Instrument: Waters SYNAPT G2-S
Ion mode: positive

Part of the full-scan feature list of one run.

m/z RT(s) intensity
375.2136 476 1.2e4
389.1925 476 1.0e4
335.2200 476 9.1e3
449.3251 476 3.7e3
301.2157 476 3.6e3
399.3280 481 1.0e4
215.8896 481 2.9e3
387.1762 481 2.9e3
437.1918 485 9.3e5
415.2099 485 2.0e5
460.2677 485 9.4e4
119.0858 485 9.4e4
337.2342 485 2.2e4
115.9643 485 7.8e3
133.0643 485 5.5e3
249.1843 485 5.2e3
107.0857 485 5.2e3
397.1977 485 4.1e3
165.0484 485 2.7e3
345.1669 490 3.4e4
139.9881 490 1.7e4
279.1233 490 1.0e4
592.2620 490 2.6e3
542.3220 494 5.4e5
500.2750 494 4.6e4
359.2569 494 3.0e4
385.2338 494 1.8e4
570.2803 494 1.2e4
343.2238 494 8.0e3
285.2033 494 6.7e3
303.2314 494 5.8e3
441.3349 494 4.5e3
221.0810 494 3.7e3
518.3223 497 2.3e5
546.2798 497 4.6e3
373.1976 497 3.7e3
126.9601 497 2.8e3
398.3388 497 2.6e3
295.1010 502 2.2e5
100.9570 502 1.0e4
